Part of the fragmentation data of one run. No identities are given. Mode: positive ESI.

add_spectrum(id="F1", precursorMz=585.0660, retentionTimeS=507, mz_array=np.array([583.3914, 582.8878, 582.3806, 578.3619, 563.3806, 553.3218, 545.3661, 520.3095, 505.3401, 495.2741, 491.3055, 448.2947, 447.2998, 437.2349, 433.2703, 429.2881, 405.2620, 389.2502, 371.2481, 346.2004, 331.2112, 233.1781, 175.1393, 157.1091, 131.0778, 117.0956, 89.0679]), intensity_array=np.array([76.8, 31.8, 32.1, 29.2, 33.0, 52.1, 27.8, 28.1, 46.1, 27.8, 31.5, 31.5, 79.6, 39.0, 29.2, 26.6, 29.2, 100.0, 31.5, 28.1, 26.1, 51.3, 53.3, 42.4, 26.9, 63.6, 31.5]))

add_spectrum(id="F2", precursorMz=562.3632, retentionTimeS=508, mz_array=np.array([562.3613, 560.3859, 560.1364, 559.5205, 559.3813, 559.1308, 537.2940, 505.3496, 501.3492, 498.8115, 487.3293, 447.2958, 440.2615, 421.2055, 393.2111, 389.2523, 371.2373, 331.2094, 313.2006, 255.1608, 175.1393, 133.0920, 117.0962]), intensity_array=np.array([100.0, 8.8, 24.8, 7.0, 28.1, 43.9, 4.8, 13.1, 5.8, 4.9, 5.5, 15.1, 6.3, 5.3, 4.8, 11.6, 8.6, 9.5, 14.4, 6.8, 12.8, 11.0, 15.7]))

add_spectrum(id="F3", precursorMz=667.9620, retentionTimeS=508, mz_array=np.array([666.0953, 665.7662, 665.4333, 665.1008, 664.9510, 664.7615, 664.4536, 641.9445, 641.4373, 621.3897, 610.0839, 564.3665, 563.3422, 505.3365, 505.2977, 503.2865, 447.2671, 389.2160, 371.2416, 331.2120, 331.1754, 313.2021, 233.1812, 186.1151, 175.1365, 157.1287, 157.1056, 117.0969, 117.0605, 115.0817, 108.0909, 99.0862, 87.0514]), intensity_array=np.array([13.8, 14.0, 62.7, 100.0, 14.1, 66.0, 27.0, 26.2, 28.7, 15.5, 10.1, 7.4, 10.4, 12.9, 10.7, 7.5, 13.3, 15.7, 7.2, 7.6, 7.0, 7.4, 10.0, 7.4, 25.5, 17.3, 15.1, 30.3, 20.8, 9.1, 6.2, 13.2, 11.6]))

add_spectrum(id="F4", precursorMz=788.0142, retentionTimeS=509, mz_array=np.array([788.0164, 758.5071, 740.4505, 739.4444, 682.4141, 681.4075, 679.4614, 623.3620, 621.4099, 565.3193, 507.2791, 506.3344, 505.3395, 453.2968, 449.2404, 448.2933, 447.2990, 391.1974, 389.2538, 333.1562, 331.2126, 313.1994, 235.1204, 233.1797, 215.1517, 186.1310, 175.1377, 158.0811, 157.1115, 117.0970, 115.0797, 108.0923, 103.0454, 99.0867, 87.0511]), intensity_array=np.array([100.0, 1.2, 1.7, 3.5, 1.3, 4.5, 1.3, 2.2, 1.3, 3.7, 2.7, 1.6, 2.9, 1.3, 3.3, 1.3, 5.0, 3.2, 4.1, 2.0, 2.2, 3.3, 1.8, 3.9, 1.7, 3.7, 7.3, 1.5, 4.4, 9.1, 3.3, 1.4, 2.0, 3.3, 3.7]))

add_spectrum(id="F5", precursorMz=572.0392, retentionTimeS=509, mz_array=np.array([572.0393, 570.3691, 570.0306, 569.3530, 567.3326, 563.3715, 527.3401, 509.2919, 505.3362, 498.8090, 451.2473, 447.2961, 429.2833, 393.2177, 390.2549, 389.2550, 353.2047, 331.2077, 313.1964, 175.1385, 157.1277, 157.1063, 117.0965, 99.0887, 89.0671, 87.0504]), intensity_array=np.array([100.0, 3.5, 4.7, 5.9, 7.0, 3.1, 3.1, 5.3, 10.0, 3.4, 3.5, 8.6, 4.6, 7.5, 4.6, 13.2, 3.1, 7.8, 3.3, 7.9, 3.5, 3.1, 10.4, 4.0, 3.7, 4.3]))

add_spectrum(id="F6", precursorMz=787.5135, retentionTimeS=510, mz_array=np.array([787.5146, 758.5137, 739.4490, 682.4103, 681.4029, 623.3602, 565.3239, 563.3685, 507.2786, 505.3290, 449.2407, 448.2985, 447.2953, 391.1968, 390.2594, 389.2499, 371.2419, 333.1552, 331.2151, 313.2062, 273.1937, 235.1230, 233.1778, 215.1498, 186.1299, 175.1382, 158.0787, 157.1106, 133.0909, 131.0774, 117.0971, 115.0826, 108.0924, 103.0453, 99.0869, 87.0518]), intensity_array=np.array([100.0, 1.3, 3.4, 1.1, 3.2, 3.1, 1.8, 1.5, 2.1, 2.0, 2.9, 1.3, 4.9, 2.7, 1.1, 3.2, 1.5, 1.7, 1.7, 2.3, 1.0, 1.4, 3.7, 1.4, 3.2, 5.4, 2.2, 2.9, 1.5, 1.7, 7.1, 2.6, 1.2, 3.2, 3.3, 3.7]))

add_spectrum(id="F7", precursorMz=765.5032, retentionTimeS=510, mz_array=np.array([765.5011, 753.4636, 737.5016, 695.4240, 679.4676, 637.3787, 579.3375, 563.3798, 554.3769, 521.2919, 505.3317, 463.2537, 447.2922, 438.2869, 405.2148, 389.2537, 371.2449, 348.1761, 347.1712, 331.2156, 313.2034, 255.1631, 244.1699, 233.1786, 215.1513, 191.0961, 186.1303, 175.1377, 165.0879, 157.1274, 157.1105, 117.0975, 115.0806, 108.0923, 103.0461, 99.0879]), intensity_array=np.array([100.0, 3.3, 1.2, 2.8, 1.4, 3.3, 2.1, 1.7, 1.9, 1.7, 2.5, 3.4, 3.2, 1.4, 2.2, 3.5, 1.2, 1.2, 1.6, 2.0, 2.4, 1.5, 1.3, 3.4, 2.5, 1.6, 5.1, 6.1, 1.5, 3.8, 3.4, 8.3, 1.6, 1.4, 2.5, 3.1]))

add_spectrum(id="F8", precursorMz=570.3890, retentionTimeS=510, mz_array=np.array([568.3474, 567.3448, 567.0321, 509.2958, 505.3420, 469.2881, 448.3010, 447.2939, 447.2611, 393.2107, 389.2513, 371.2454, 331.2144, 313.1992, 255.1611, 177.1181, 175.1379, 157.1307, 117.0965, 99.0870, 89.0663]), intensity_array=np.array([72.2, 49.0, 34.3, 32.3, 73.9, 32.3, 25.2, 75.8, 41.8, 81.7, 66.4, 51.0, 36.3, 32.0, 38.9, 46.4, 85.9, 27.1, 100.0, 43.5, 32.7]))

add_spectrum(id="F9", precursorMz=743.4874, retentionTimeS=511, mz_array=np.array([743.4872, 741.4941, 714.9816, 710.4381, 709.4367, 679.4723, 651.3964, 621.4234, 593.3555, 563.3779, 535.3057, 506.3452, 505.3352, 477.2661, 448.2932, 447.2943, 419.2305, 389.2567, 361.1895, 313.2041, 291.2164, 233.1797, 215.1501, 205.1108, 197.1192, 186.1305, 175.1386, 157.1284, 157.1082, 133.0918, 117.0972, 115.0823, 108.0919, 103.0461, 99.0869, 87.0520]), intensity_array=np.array([100.0, 1.2, 1.3, 1.6, 3.2, 1.2, 3.0, 2.5, 2.2, 2.4, 2.2, 1.3, 1.7, 3.6, 2.1, 4.4, 2.3, 2.2, 1.9, 2.1, 1.5, 3.0, 1.8, 1.5, 1.2, 3.2, 7.1, 1.6, 2.2, 1.5, 9.1, 1.9, 1.6, 1.7, 2.5, 1.7]))

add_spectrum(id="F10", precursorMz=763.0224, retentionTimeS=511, mz_array=np.array([760.0139, 759.5085, 753.4705, 696.4281, 695.4200, 679.4774, 637.3902, 621.4246, 579.3350, 563.3806, 525.3607, 521.3080, 505.3406, 467.3123, 463.2542, 447.2956, 405.2163, 389.2542, 371.2427, 347.1730, 331.2125, 313.2033, 291.2213, 233.1794, 215.1507, 194.1079, 186.1287, 175.1392, 157.1272, 117.0975, 115.0832, 108.0919, 103.0451, 99.0865, 87.0520, 81.0386]), intensity_array=np.array([34.7, 52.6, 38.1, 20.0, 40.1, 16.5, 35.2, 29.2, 21.8, 41.4, 17.0, 15.3, 27.9, 16.1, 20.0, 52.3, 27.9, 34.1, 18.1, 15.5, 36.6, 33.7, 24.5, 43.9, 16.3, 16.3, 34.6, 100.0, 58.4, 99.0, 19.9, 23.0, 36.0, 36.3, 23.5, 16.9]))

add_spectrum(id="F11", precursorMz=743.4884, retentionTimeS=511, mz_array=np.array([743.4877, 737.5026, 709.4401, 651.3954, 621.4189, 593.3569, 563.3808, 536.3177, 535.3089, 505.3373, 477.2705, 447.2949, 419.2289, 390.2551, 389.2523, 371.2430, 361.1852, 331.2131, 313.2042, 303.1461, 291.2205, 244.1726, 233.1790, 186.1307, 175.1377, 172.0958, 157.1272, 157.1110, 147.0721, 117.0971, 115.0829, 108.0938, 103.0456, 99.0872, 87.0513, 81.0387]), intensity_array=np.array([100.0, 1.1, 2.2, 3.0, 1.3, 2.4, 1.6, 1.0, 2.6, 2.4, 2.3, 2.6, 3.1, 0.9, 3.5, 1.6, 2.7, 1.8, 2.0, 1.5, 1.2, 1.0, 3.3, 3.0, 6.6, 0.9, 2.5, 2.0, 1.4, 6.1, 2.1, 1.4, 2.1, 3.0, 2.4, 1.2]))

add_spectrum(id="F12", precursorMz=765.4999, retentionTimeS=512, mz_array=np.array([765.5013, 754.4670, 753.4638, 737.5077, 695.4236, 679.4569, 637.3772, 621.4169, 579.3434, 563.3724, 525.3422, 521.2935, 505.3340, 463.2548, 447.2968, 438.2890, 409.2710, 405.2127, 389.2534, 371.2447, 347.1721, 331.2151, 313.2021, 291.2206, 233.1780, 215.1512, 186.1301, 175.1389, 163.1006, 157.1281, 157.1087, 117.0971, 115.0818, 103.0454, 99.0874, 87.0511]), intensity_array=np.array([100.0, 2.6, 2.1, 1.9, 2.6, 1.8, 4.3, 1.5, 2.1, 1.4, 1.5, 3.6, 2.6, 2.6, 5.1, 1.4, 1.9, 3.6, 5.7, 2.1, 2.1, 2.2, 2.5, 1.4, 6.2, 2.1, 3.8, 5.1, 1.7, 2.6, 4.3, 10.6, 1.7, 2.7, 3.4, 1.5]))

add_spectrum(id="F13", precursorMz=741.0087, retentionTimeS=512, mz_array=np.array([737.9902, 737.4954, 710.4399, 709.4389, 679.4586, 651.3947, 621.4200, 593.3549, 563.3813, 535.3149, 505.3395, 477.2713, 447.2965, 438.2930, 419.2244, 409.2745, 389.2557, 380.2463, 371.2419, 331.2115, 313.2057, 303.1443, 233.1779, 205.1096, 186.1301, 175.1381, 172.0968, 157.1265, 157.1084, 133.0914, 117.0974, 115.0819, 108.0929, 103.0458, 99.0872, 87.0526]), intensity_array=np.array([17.2, 42.5, 15.7, 52.6, 15.5, 28.6, 20.9, 19.9, 14.9, 26.0, 18.2, 28.7, 32.1, 20.0, 27.9, 15.3, 41.5, 16.2, 14.4, 18.1, 31.0, 15.7, 48.9, 21.3, 32.0, 87.4, 13.7, 29.2, 21.4, 13.8, 100.0, 37.9, 17.6, 39.2, 17.5, 26.1]))

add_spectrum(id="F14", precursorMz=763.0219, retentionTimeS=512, mz_array=np.array([760.0131, 759.8506, 759.5175, 759.0180, 753.4616, 737.5092, 736.4957, 695.4193, 679.4625, 637.3798, 621.4213, 579.3387, 563.3749, 521.3006, 505.3419, 467.3084, 447.2950, 429.2809, 409.2671, 405.2115, 389.2548, 371.2423, 331.2128, 313.2036, 291.2211, 233.1788, 215.1519, 186.1299, 175.1386, 157.1265, 157.1083, 117.0973, 115.0798, 103.0463, 99.0869, 87.0514]), intensity_array=np.array([35.4, 17.9, 87.7, 27.9, 25.9, 14.7, 20.4, 33.8, 24.9, 47.1, 19.3, 16.5, 24.2, 23.4, 33.7, 19.8, 42.5, 19.0, 16.0, 14.6, 43.1, 14.7, 28.9, 23.4, 14.7, 32.1, 22.5, 35.0, 100.0, 36.6, 32.2, 92.0, 25.5, 36.9, 33.4, 17.8]))

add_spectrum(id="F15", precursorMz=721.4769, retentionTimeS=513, mz_array=np.array([721.4736, 719.5018, 719.1287, 718.7933, 718.4523, 718.1304, 685.4594, 666.4141, 665.4064, 607.3723, 563.3734, 550.3311, 549.3309, 506.3289, 505.3360, 491.2837, 447.2984, 433.2368, 390.2571, 389.2525, 375.2032, 371.2386, 331.2160, 317.1591, 313.1983, 291.2167, 233.1793, 215.1490, 186.1290, 179.1025, 175.1381, 161.0840, 157.1087, 117.0965, 103.0446, 99.0874]), intensity_array=np.array([100.0, 1.4, 1.2, 1.9, 2.6, 1.6, 1.4, 1.0, 2.4, 2.3, 1.1, 1.0, 3.6, 1.0, 1.3, 2.1, 3.3, 1.6, 1.2, 2.8, 2.5, 1.3, 1.4, 1.3, 1.2, 1.3, 2.8, 1.0, 4.4, 1.6, 2.9, 1.0, 3.1, 6.9, 3.7, 1.6]))

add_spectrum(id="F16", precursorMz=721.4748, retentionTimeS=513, mz_array=np.array([721.4739, 718.4640, 718.1294, 692.9766, 692.4742, 679.4600, 666.4142, 665.4121, 607.3624, 563.3766, 549.3246, 505.3337, 492.2850, 491.2794, 447.2953, 433.2404, 429.2841, 389.2518, 375.1957, 371.2419, 331.2092, 314.2042, 313.2068, 255.1612, 233.1786, 186.1279, 175.1387, 157.1096, 133.0926, 117.0973, 115.0823, 103.0448, 99.0871, 97.0719, 87.0506, 81.0389]), intensity_array=np.array([100.0, 3.0, 1.7, 1.4, 1.2, 1.1, 1.6, 2.4, 1.8, 1.5, 2.7, 1.7, 1.2, 2.2, 3.5, 2.7, 1.1, 3.3, 1.7, 1.2, 1.4, 1.0, 2.2, 1.3, 2.9, 2.6, 5.2, 3.4, 1.2, 7.4, 1.5, 2.9, 2.9, 1.0, 3.0, 1.2]))

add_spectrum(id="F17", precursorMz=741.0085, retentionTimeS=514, mz_array=np.array([739.4628, 738.0027, 737.5029, 736.9955, 709.4304, 651.3940, 621.4185, 593.3564, 563.3802, 535.3113, 525.8557, 505.3347, 477.2705, 467.3108, 447.2925, 419.2253, 409.2735, 389.2524, 371.2460, 361.1834, 331.2132, 313.2051, 303.1447, 233.1786, 186.1298, 175.1380, 157.1271, 157.1085, 147.0715, 133.0912, 117.0965, 115.0827, 108.0940, 103.0463, 99.0875, 87.0508]), intensity_array=np.array([15.3, 24.3, 95.6, 15.5, 21.7, 31.9, 15.5, 20.2, 19.1, 21.7, 25.4, 41.0, 23.1, 21.7, 41.0, 29.8, 17.2, 47.3, 15.3, 28.0, 21.8, 21.6, 15.0, 50.3, 29.6, 70.1, 27.6, 19.1, 18.0, 23.1, 100.0, 16.7, 24.0, 44.1, 38.1, 22.1]))

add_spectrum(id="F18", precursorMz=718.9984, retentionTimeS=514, mz_array=np.array([715.9801, 715.4828, 692.9683, 692.4719, 666.4133, 665.4025, 608.3798, 607.3676, 550.3293, 549.3237, 492.2882, 491.2875, 448.3008, 447.2938, 434.2523, 433.2390, 389.2529, 375.2042, 371.2447, 331.2118, 317.1591, 313.1992, 255.1594, 233.1784, 186.1308, 179.1029, 175.1379, 157.1268, 157.1080, 117.0981, 115.0816, 108.0928, 103.0453, 99.0882, 89.0670, 87.0491]), intensity_array=np.array([13.2, 23.0, 23.1, 24.4, 12.0, 24.5, 11.4, 31.5, 12.5, 27.2, 11.1, 29.4, 20.8, 26.6, 11.3, 28.7, 26.4, 28.6, 10.5, 13.4, 12.8, 13.7, 10.7, 27.7, 34.4, 13.6, 76.9, 32.7, 34.9, 100.0, 46.6, 25.2, 34.5, 21.6, 12.0, 12.8]))

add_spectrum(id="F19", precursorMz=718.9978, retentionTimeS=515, mz_array=np.array([715.9891, 715.4908, 692.4817, 665.4114, 664.1033, 659.4542, 607.3631, 563.3506, 550.3240, 549.3302, 505.3345, 491.2884, 447.2990, 433.2407, 429.2848, 389.2485, 375.2086, 371.2434, 331.2136, 317.1607, 313.1998, 291.2219, 233.1794, 186.1270, 175.1376, 161.0874, 157.1277, 133.0919, 118.1003, 117.0964, 115.0815, 103.0443, 101.1020, 99.0872, 87.0530, 81.0395]), intensity_array=np.array([39.5, 49.8, 24.2, 32.1, 16.6, 16.0, 17.4, 26.4, 18.5, 27.5, 29.5, 47.9, 38.7, 50.5, 16.6, 27.8, 38.7, 24.2, 23.4, 16.1, 24.8, 20.5, 41.4, 42.8, 97.0, 14.9, 41.7, 19.4, 15.6, 100.0, 26.2, 38.2, 18.2, 46.6, 17.4, 26.7]))

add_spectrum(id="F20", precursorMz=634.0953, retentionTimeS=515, mz_array=np.array([632.3809, 631.4194, 621.4155, 583.3284, 576.3833, 576.0577, 564.3799, 563.3791, 506.3359, 505.3362, 466.3050, 448.2961, 447.2964, 390.2508, 389.2528, 371.2434, 331.2137, 313.2030, 233.1802, 177.1145, 175.1374, 166.0938, 133.0931, 117.0963, 115.0814, 108.0904, 99.0868, 89.0678, 87.0520]), intensity_array=np.array([15.7, 23.9, 41.5, 21.8, 19.6, 16.4, 24.9, 45.7, 17.6, 53.5, 14.9, 24.6, 65.3, 28.6, 84.0, 19.3, 42.0, 27.0, 27.3, 26.3, 61.1, 15.8, 14.3, 100.0, 40.9, 18.2, 24.3, 24.5, 28.4]))

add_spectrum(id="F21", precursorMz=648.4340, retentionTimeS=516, mz_array=np.array([648.4271, 646.4101, 645.4187, 645.0733, 621.4122, 613.4162, 612.9194, 612.4190, 591.0610, 590.7287, 586.3383, 577.3522, 563.3749, 505.3354, 499.2959, 461.2803, 448.2995, 447.2967, 417.2805, 389.2512, 383.2160, 331.2107, 313.2017, 175.1370, 157.1301, 144.0828, 133.0915, 131.0742, 118.1019, 117.0958, 115.0812, 99.0863, 87.0496]), intensity_array=np.array([100.0, 3.9, 9.1, 4.2, 4.1, 12.6, 22.6, 26.3, 12.6, 14.5, 3.7, 3.9, 5.9, 9.2, 4.4, 5.9, 4.1, 9.9, 3.7, 13.2, 4.1, 7.0, 4.2, 11.9, 5.6, 4.9, 5.6, 3.8, 4.5, 11.4, 6.7, 7.3, 5.5]))

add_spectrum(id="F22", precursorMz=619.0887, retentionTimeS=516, mz_array=np.array([617.4532, 616.0646, 598.3546, 597.3513, 565.3528, 563.3754, 553.3196, 542.3329, 539.3010, 513.8203, 505.3343, 447.2926, 426.2509, 389.2519, 368.2131, 357.2258, 331.2128, 313.1994, 233.1781, 177.1176, 175.1392, 157.1292, 133.0917, 117.0963, 108.0919, 99.0869, 89.0676, 87.0519]), intensity_array=np.array([23.0, 35.6, 21.0, 41.6, 23.2, 39.9, 25.5, 32.0, 50.9, 31.4, 42.2, 62.1, 23.4, 86.4, 26.1, 20.8, 39.7, 39.7, 43.8, 26.7, 71.7, 23.6, 48.3, 100.0, 38.9, 31.4, 28.1, 40.9]))

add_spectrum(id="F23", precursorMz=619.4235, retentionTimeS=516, mz_array=np.array([617.4604, 617.4260, 597.3495, 563.3815, 505.3382, 455.2696, 447.2972, 433.2736, 426.2509, 389.2542, 371.2421, 368.2091, 331.2118, 313.1994, 255.1600, 233.1774, 177.1162, 175.1378, 166.0968, 157.1280, 144.0820, 133.0924, 117.0971, 115.0827, 99.0869, 87.0520]), intensity_array=np.array([27.5, 29.4, 52.9, 58.8, 84.4, 26.5, 92.3, 25.0, 24.0, 81.7, 24.8, 54.2, 47.3, 42.9, 50.0, 29.8, 33.3, 55.4, 38.3, 25.6, 28.5, 51.7, 100.0, 48.3, 27.5, 59.2]))

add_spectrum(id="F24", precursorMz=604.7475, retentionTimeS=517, mz_array=np.array([601.7195, 601.3897, 563.3759, 506.3359, 505.3404, 495.2751, 491.3033, 447.2988, 437.2342, 433.2577, 419.2564, 393.2079, 390.2581, 389.2563, 385.3539, 371.2427, 331.2164, 313.2019, 188.1093, 175.1376, 133.0903, 117.0959, 115.0830, 103.0471, 99.0892, 87.0495]), intensity_array=np.array([38.3, 42.5, 47.1, 38.3, 63.9, 27.7, 38.5, 71.0, 38.1, 39.4, 30.3, 30.5, 25.7, 52.9, 29.6, 49.1, 45.8, 38.7, 26.3, 85.0, 46.9, 100.0, 27.0, 28.3, 63.7, 27.4]))

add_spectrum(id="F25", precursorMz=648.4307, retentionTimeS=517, mz_array=np.array([648.4268, 646.4039, 646.0916, 646.0508, 645.7353, 645.4124, 645.0822, 644.7527, 625.3643, 621.4253, 613.4176, 612.9196, 612.4167, 591.0709, 590.7170, 577.3677, 563.3768, 525.3499, 506.3459, 494.3258, 447.2933, 445.2761, 389.2507, 331.2130, 313.2050, 233.1753, 175.1398, 133.0915, 131.0771, 117.0966, 115.0816, 108.0922, 87.0511]), intensity_array=np.array([100.0, 2.6, 3.1, 3.1, 5.3, 18.5, 17.9, 5.0, 2.4, 2.8, 10.6, 18.2, 28.7, 4.0, 5.1, 4.5, 3.6, 3.2, 2.4, 2.5, 9.3, 2.5, 5.9, 5.4, 5.5, 4.4, 7.8, 4.1, 5.1, 7.5, 7.7, 2.9, 2.8]))

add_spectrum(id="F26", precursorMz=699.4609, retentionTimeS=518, mz_array=np.array([699.4603, 697.7496, 697.4193, 697.0875, 696.4626, 679.4257, 670.9578, 670.4620, 621.3848, 564.3788, 563.3831, 563.3429, 506.3477, 505.3045, 447.2914, 447.2581, 429.2861, 390.2234, 389.2514, 389.2166, 371.2417, 331.2150, 331.1731, 313.2000, 233.1771, 215.1503, 186.1115, 175.1389, 157.1273, 157.1093, 133.0925, 117.0968, 117.0590, 115.0796, 99.0873, 87.0492]), intensity_array=np.array([100.0, 1.4, 1.5, 1.7, 1.2, 2.5, 1.7, 2.2, 2.2, 1.1, 1.5, 2.2, 1.1, 3.7, 2.9, 2.6, 1.4, 1.3, 3.6, 3.9, 1.2, 1.9, 1.2, 1.9, 2.4, 1.3, 1.6, 3.8, 2.5, 1.5, 2.0, 6.7, 2.9, 1.3, 2.0, 1.4]))

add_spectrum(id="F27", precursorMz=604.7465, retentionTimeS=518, mz_array=np.array([601.3818, 564.3825, 563.3774, 553.3251, 549.3478, 520.3212, 505.3383, 495.2787, 491.3119, 448.3017, 447.2953, 437.2348, 433.2670, 404.7426, 389.2497, 371.2491, 331.2163, 313.1992, 255.1569, 210.1208, 188.1115, 175.1381, 157.1290, 157.1092, 144.0828, 133.0930, 117.0975, 115.0810, 87.0511]), intensity_array=np.array([19.3, 14.8, 29.8, 43.5, 24.9, 17.9, 38.9, 24.4, 19.4, 18.8, 70.3, 23.4, 29.7, 13.2, 46.7, 16.1, 30.4, 29.8, 20.5, 18.5, 13.9, 28.2, 19.2, 19.5, 20.1, 35.6, 100.0, 18.7, 21.6]))

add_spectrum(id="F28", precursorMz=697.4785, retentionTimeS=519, mz_array=np.array([697.4726, 695.9740, 695.4362, 694.4276, 679.4222, 670.9551, 670.4586, 639.7534, 639.4113, 623.3914, 622.3935, 621.3731, 563.3301, 506.3214, 505.3090, 447.2946, 447.2587, 389.2518, 389.2229, 371.2433, 331.2098, 313.2076, 291.2152, 255.1608, 233.1791, 233.1423, 215.1465, 186.1282, 175.1380, 166.0950, 157.1279, 133.0910, 117.0969, 117.0623, 115.0804, 87.0526]), intensity_array=np.array([20.1, 20.8, 19.6, 19.2, 22.5, 40.8, 32.8, 20.6, 17.5, 18.8, 21.9, 32.0, 30.1, 23.6, 31.5, 56.0, 47.9, 73.0, 35.1, 24.1, 26.8, 18.2, 17.6, 24.4, 49.4, 19.3, 20.8, 26.5, 79.8, 19.8, 42.8, 33.1, 100.0, 42.8, 35.5, 20.9]))

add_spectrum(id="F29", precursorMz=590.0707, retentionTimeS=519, mz_array=np.array([585.3787, 567.3419, 563.3798, 556.3519, 509.2910, 505.3361, 498.3049, 469.2892, 447.2958, 447.2596, 440.7726, 440.2725, 411.2474, 393.2156, 389.2518, 331.2136, 313.2010, 177.1163, 175.1378, 157.1266, 133.0939, 117.0967, 99.0864, 89.0669, 87.0505]), intensity_array=np.array([42.3, 47.8, 46.2, 28.4, 35.1, 68.4, 30.0, 44.6, 74.1, 39.3, 32.1, 39.3, 41.1, 50.1, 100.0, 48.5, 68.6, 49.7, 35.8, 33.3, 51.7, 83.8, 44.6, 33.3, 45.5]))

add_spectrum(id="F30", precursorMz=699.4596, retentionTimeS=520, mz_array=np.array([699.4588, 697.4232, 697.0848, 696.4603, 696.2197, 695.9660, 680.4247, 679.4241, 670.9611, 670.4602, 644.0936, 639.7570, 639.4258, 622.3834, 621.3762, 563.3398, 505.3286, 505.3027, 448.2980, 447.2926, 447.2605, 389.2507, 389.2151, 371.2444, 331.2052, 313.1988, 313.1681, 233.1787, 215.1474, 186.1270, 175.1391, 157.1082, 133.0924, 117.0973, 117.0601, 99.0881]), intensity_array=np.array([100.0, 1.4, 1.3, 1.3, 1.4, 1.0, 1.3, 3.0, 2.5, 2.6, 1.0, 1.5, 2.1, 0.9, 2.7, 2.1, 2.4, 3.1, 0.9, 4.2, 3.2, 3.2, 4.2, 1.4, 1.6, 0.9, 1.0, 3.1, 1.0, 2.8, 4.2, 3.1, 1.8, 4.9, 1.6, 0.9]))

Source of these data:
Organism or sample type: Mus musculus
Mass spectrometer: impact
Treatment: Trypanosoma cruzi infection (CL+Luc)
Infection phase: post
Time: day 3 post-infection
Health: Chagas disease (infected)
Method: LC-MS C18 positive ESI, maXis Impact
Material: feces
Latitude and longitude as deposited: 32.84 N, 117.26 W
Extract: 50% methanol
Accession: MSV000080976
